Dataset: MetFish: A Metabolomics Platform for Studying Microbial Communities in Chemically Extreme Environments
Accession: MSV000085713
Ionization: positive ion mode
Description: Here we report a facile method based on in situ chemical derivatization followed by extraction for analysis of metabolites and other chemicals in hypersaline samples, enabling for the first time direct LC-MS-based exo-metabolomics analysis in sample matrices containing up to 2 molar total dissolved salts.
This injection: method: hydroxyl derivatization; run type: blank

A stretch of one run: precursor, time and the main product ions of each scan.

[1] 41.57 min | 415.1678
57.0708 (43), 59.9912 (18), 88.0223 (5), 116.0535 (100), 172.1160 (56)

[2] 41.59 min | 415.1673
57.0708 (44), 59.9912 (26), 88.0220 (10), 116.0534 (100), 172.1158 (51)

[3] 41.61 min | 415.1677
57.0708 (40), 59.9912 (21), 88.0222 (9), 116.0535 (100), 122.0097 (5), 172.1160 (57)

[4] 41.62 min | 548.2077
57.0708 (18), 59.9912 (9), 116.0535 (45), 148.0762 (100), 149.0791 (4), 151.0458 (6), 172.1159 (42), 178.0328 (3), 179.0402 (4), 183.0352 (12)

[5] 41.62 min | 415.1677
57.0708 (52), 59.9911 (25), 88.0222 (11), 116.0534 (100), 122.0095 (6), 172.1160 (61)

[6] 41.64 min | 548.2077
57.0708 (17), 59.9912 (10), 116.0535 (49), 148.0762 (100), 149.0801 (5), 151.0459 (5), 172.1160 (47), 179.0400 (4), 183.0354 (13)

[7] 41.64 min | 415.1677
57.0708 (41), 59.9912 (23), 88.0222 (5), 116.0535 (100), 122.0095 (5), 172.1159 (67)

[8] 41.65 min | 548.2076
57.0708 (20), 59.9911 (8), 116.0535 (45), 148.0762 (100), 149.0790 (4), 151.0455 (4), 172.1160 (42), 183.0356 (14)

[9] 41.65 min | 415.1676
57.0708 (39), 59.9911 (22), 88.0223 (10), 116.0535 (100), 122.0096 (5), 172.1160 (54)

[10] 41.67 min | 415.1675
57.0708 (48), 59.9911 (23), 88.0223 (8), 116.0535 (100), 122.0098 (3), 172.1159 (60)

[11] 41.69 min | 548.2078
57.0708 (18), 59.9911 (10), 116.0535 (46), 148.0761 (100), 149.0796 (4), 151.0456 (3), 172.1159 (39), 179.0406 (4), 183.0355 (16)

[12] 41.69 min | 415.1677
57.0708 (45), 59.9911 (22), 60.0452 (4), 88.0224 (8), 116.0535 (100), 122.0095 (5), 172.1160 (52)

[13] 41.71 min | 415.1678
57.0708 (41), 59.9911 (21), 88.0223 (12), 116.0535 (100), 122.0101 (4), 172.1159 (64)

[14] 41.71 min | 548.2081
57.0708 (16), 59.9911 (12), 116.0534 (49), 148.0761 (100), 172.1160 (46), 179.0408 (5), 183.0354 (15)

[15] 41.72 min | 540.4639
57.0708 (10), 59.9910 (5), 69.0706 (1), 71.0863 (1), 83.0862 (1), 116.0535 (32), 172.1159 (36), 206.1038 (16), 540.4648 (100)

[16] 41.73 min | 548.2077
57.0708 (19), 59.9911 (10), 116.0535 (47), 148.0761 (100), 149.0798 (5), 151.0455 (3), 172.1160 (38), 179.0406 (4), 183.0354 (16)

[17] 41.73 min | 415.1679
57.0708 (47), 59.9911 (23), 88.0224 (11), 116.0535 (100), 122.0094 (9), 172.1159 (56)

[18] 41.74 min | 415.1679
57.0708 (43), 59.9911 (23), 88.0222 (8), 116.0535 (100), 122.0093 (3), 172.1159 (62)

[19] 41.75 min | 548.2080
57.0708 (22), 59.9911 (10), 116.0534 (49), 148.0761 (100), 149.0795 (5), 151.0455 (3), 172.1159 (38), 179.0403 (5), 183.0355 (15)

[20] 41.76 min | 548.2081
57.0708 (17), 59.9911 (9), 116.0534 (44), 148.0761 (100), 149.0793 (5), 172.1160 (37), 179.0403 (4), 183.0355 (15)

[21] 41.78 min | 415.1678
57.0708 (37), 59.9911 (20), 88.0223 (10), 116.0534 (100), 122.0097 (5), 172.1160 (59)

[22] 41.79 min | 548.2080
57.0708 (17), 59.9911 (9), 116.0535 (53), 123.1171 (4), 148.0761 (100), 149.0790 (4), 151.0453 (3), 172.1159 (44), 178.0320 (3), 179.0398 (4), 183.0354 (14)

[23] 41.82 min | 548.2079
57.0708 (20), 59.9911 (10), 116.0534 (48), 123.1175 (5), 148.0761 (100), 149.0793 (4), 151.0452 (4), 172.1159 (39), 179.0402 (3), 183.0356 (15)

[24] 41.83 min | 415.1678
57.0708 (45), 59.9912 (20), 88.0222 (12), 116.0535 (100), 172.1160 (54)

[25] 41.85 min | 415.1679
57.0708 (44), 59.9911 (26), 88.0223 (11), 116.0534 (100), 122.0099 (5), 172.1160 (62)

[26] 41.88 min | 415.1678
57.0708 (47), 59.9912 (23), 88.0225 (12), 116.0535 (100), 122.0097 (7), 172.1159 (56)

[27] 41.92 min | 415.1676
57.0708 (42), 59.9911 (22), 60.0452 (3), 88.0224 (13), 116.0534 (100), 122.0096 (8), 172.1160 (60)

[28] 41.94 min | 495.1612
55.0552 (3), 57.0708 (47), 59.9912 (24), 89.0427 (8), 116.0535 (100), 128.1439 (5), 164.0166 (4), 172.1160 (77), 173.1190 (4), 204.0881 (36), 236.0597 (6)

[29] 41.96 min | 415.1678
57.0708 (49), 59.9912 (22), 60.0452 (5), 69.0707 (3), 83.0862 (3), 88.0222 (17), 116.0534 (100), 122.0099 (11), 172.1160 (63)

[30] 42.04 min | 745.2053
57.0707 (8), 59.9912 (5), 116.0535 (23), 148.0761 (100), 172.1159 (63), 178.0324 (5), 204.0882 (21), 267.1239 (3), 268.0323 (26)

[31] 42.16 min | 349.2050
57.0709 (10), 149.0239 (17), 197.0123 (16), 198.9913 (5), 210.9914 (6), 211.0278 (27), 213.0071 (30), 214.9868 (18), 225.0066 (6), 225.0435 (57), 226.0442 (6), 227.0228 (36), 229.0021 (96), 230.0017 (7), 232.9970 (7), 241.0387 (97), 242.0392 (9), 243.0178 (100), 244.0180 (8), 247.0126 (21), 261.0287 (18), 281.1061 (6)

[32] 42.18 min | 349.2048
57.0708 (14), 85.1022 (5), 130.1595 (3), 149.0240 (20), 197.0127 (20), 210.9913 (6), 211.0278 (28), 213.0072 (30), 214.9866 (15), 225.0065 (7), 225.0435 (63), 226.0442 (3), 227.0226 (42), 229.0022 (95), 230.0022 (6), 232.9961 (6), 241.0385 (100), 242.0392 (7), 243.0178 (99), 244.0168 (7), 247.0124 (24), 261.0291 (22)

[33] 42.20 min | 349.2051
57.0708 (7), 149.0241 (20), 197.0125 (20), 198.9903 (4), 209.0118 (4), 210.9919 (7), 211.0279 (28), 213.0073 (39), 214.9858 (22), 225.0075 (6), 225.0436 (62), 227.0229 (45), 228.0240 (7), 229.0021 (100), 230.0025 (9), 241.0385 (96), 242.0384 (9), 243.0178 (97), 244.0179 (10), 247.0123 (22), 261.0286 (17), 281.1061 (7)

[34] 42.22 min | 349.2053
57.0708 (11), 85.1020 (3), 149.0236 (24), 197.0118 (11), 198.9915 (4), 210.9913 (4), 211.0278 (33), 213.0073 (33), 214.9867 (18), 225.0083 (4), 225.0436 (64), 227.0229 (44), 229.0021 (99), 230.0023 (10), 232.9986 (6), 241.0385 (97), 242.0399 (14), 243.0178 (100), 244.0171 (10), 247.0126 (19), 261.0286 (20), 281.1069 (4)

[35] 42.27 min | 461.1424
116.0534 (26), 167.9941 (4), 172.1159 (100), 173.1195 (5), 236.0601 (91), 237.0627 (6)

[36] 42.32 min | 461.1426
57.0708 (10), 59.9911 (4), 116.0535 (38), 172.1160 (100), 173.1195 (4), 236.0602 (61)

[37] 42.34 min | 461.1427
57.0707 (9), 59.9911 (4), 116.0535 (38), 172.1159 (100), 173.1192 (4), 236.0602 (64), 237.0635 (3)

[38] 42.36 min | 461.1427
57.0707 (7), 59.9912 (4), 116.0534 (33), 172.1160 (100), 173.1193 (5), 236.0602 (65), 237.0625 (3)

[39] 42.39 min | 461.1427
57.0708 (8), 59.9911 (5), 116.0534 (34), 172.1159 (100), 173.1198 (3), 236.0602 (62), 237.0627 (3)

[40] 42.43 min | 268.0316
55.0551 (4), 57.0708 (46), 59.9911 (20), 69.0708 (3), 81.0704 (3), 83.0864 (3), 89.0426 (7), 95.0862 (5), 116.0534 (100), 128.1436 (4), 172.1159 (84), 173.1193 (5), 204.0881 (42), 268.0318 (7)

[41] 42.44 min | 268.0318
55.0551 (4), 57.0708 (42), 59.9912 (18), 89.0428 (5), 95.0863 (4), 116.0534 (100), 172.1159 (95), 173.1194 (6), 204.0881 (47), 205.0914 (3), 268.0323 (9)

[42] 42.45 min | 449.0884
57.0707 (12), 59.9911 (7), 116.0535 (43), 148.0758 (4), 167.9944 (3), 172.1159 (100), 173.1189 (3), 204.0882 (31), 268.0323 (29)

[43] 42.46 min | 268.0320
55.0551 (3), 57.0708 (42), 59.9911 (20), 81.0706 (4), 89.0427 (6), 109.1015 (3), 116.0534 (98), 172.1159 (100), 173.1199 (6), 204.0882 (47), 268.0322 (10)

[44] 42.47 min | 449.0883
57.0707 (12), 59.9911 (5), 116.0534 (48), 148.0759 (4), 167.9937 (5), 172.1159 (100), 173.1187 (4), 204.0881 (36), 268.0323 (32)

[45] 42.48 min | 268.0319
55.0552 (3), 57.0708 (43), 59.9911 (22), 89.0427 (7), 116.0535 (100), 172.1160 (95), 173.1195 (5), 204.0881 (48), 205.0917 (3), 268.0320 (9)

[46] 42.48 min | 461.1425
57.0707 (9), 59.9911 (5), 116.0534 (33), 172.1159 (100), 173.1192 (4), 236.0602 (60), 237.0625 (3)

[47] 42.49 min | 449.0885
57.0708 (13), 59.9912 (5), 116.0535 (45), 148.0760 (5), 167.9939 (4), 172.1159 (100), 173.1193 (5), 204.0881 (35), 268.0324 (32)

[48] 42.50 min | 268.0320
55.0551 (4), 57.0708 (45), 59.9911 (23), 89.0427 (6), 95.0862 (4), 116.0534 (100), 117.0572 (3), 128.1436 (3), 172.1159 (94), 173.1192 (6), 204.0881 (45), 268.0319 (8)

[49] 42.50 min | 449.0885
57.0707 (13), 59.9912 (6), 116.0534 (41), 148.0758 (4), 167.9940 (5), 172.1159 (100), 173.1192 (6), 204.0881 (34), 268.0322 (34)

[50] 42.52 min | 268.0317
55.0551 (4), 57.0708 (32), 59.9911 (17), 89.0426 (6), 116.0535 (89), 172.1160 (100), 173.1192 (7), 204.0881 (47), 268.0320 (9)

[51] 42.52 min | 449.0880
57.0708 (12), 59.9911 (6), 116.0535 (46), 148.0762 (5), 167.9940 (4), 172.1160 (100), 173.1187 (4), 204.0882 (32), 268.0321 (37)

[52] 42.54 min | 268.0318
57.0708 (40), 59.9911 (19), 89.0428 (5), 95.0864 (3), 116.0535 (97), 117.0571 (4), 128.1437 (3), 172.1160 (100), 173.1194 (5), 204.0882 (49), 268.0322 (9)

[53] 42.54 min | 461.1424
57.0707 (10), 59.9911 (5), 116.0535 (41), 172.1159 (100), 173.1193 (5), 236.0602 (56), 237.0635 (3)

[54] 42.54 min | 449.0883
57.0708 (16), 59.9911 (7), 116.0534 (45), 148.0759 (4), 167.9940 (5), 172.1160 (100), 173.1190 (4), 204.0882 (37), 268.0324 (31)

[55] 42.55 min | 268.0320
55.0552 (4), 57.0708 (42), 59.9911 (20), 89.0427 (6), 116.0534 (100), 128.1437 (3), 172.1159 (95), 173.1194 (5), 204.0881 (46), 205.0912 (4), 268.0323 (8)

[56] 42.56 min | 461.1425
57.0707 (8), 59.9911 (4), 116.0534 (38), 172.1159 (100), 173.1194 (4), 236.0601 (64), 237.0630 (3)

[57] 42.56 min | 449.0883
57.0708 (12), 59.9911 (6), 116.0535 (43), 148.0760 (5), 167.9940 (5), 172.1159 (100), 173.1192 (4), 204.0881 (37), 268.0323 (35)

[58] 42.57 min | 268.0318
57.0708 (39), 59.9912 (19), 89.0426 (5), 116.0535 (100), 128.1436 (3), 172.1160 (97), 173.1199 (6), 204.0882 (45), 205.0915 (4), 268.0323 (10)

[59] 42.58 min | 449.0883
57.0707 (13), 59.9911 (8), 116.0535 (43), 148.0759 (5), 167.9937 (6), 172.1160 (100), 204.0881 (33), 268.0324 (30)

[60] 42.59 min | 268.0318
55.0552 (3), 57.0708 (42), 59.9911 (20), 89.0427 (7), 116.0534 (100), 128.1440 (3), 172.1159 (91), 173.1198 (6), 204.0881 (43), 268.0317 (9)

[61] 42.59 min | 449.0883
57.0708 (12), 59.9912 (5), 116.0535 (41), 167.9942 (7), 172.1160 (100), 173.1190 (4), 204.0881 (33), 268.0323 (34)

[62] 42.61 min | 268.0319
57.0708 (35), 59.9911 (17), 89.0427 (6), 95.0863 (4), 116.0535 (97), 172.1160 (100), 173.1194 (6), 204.0882 (47), 268.0324 (11)

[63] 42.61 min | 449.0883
57.0708 (17), 59.9912 (5), 116.0534 (45), 148.0758 (3), 167.9945 (7), 172.1159 (100), 173.1193 (4), 204.0881 (36), 268.0324 (32)
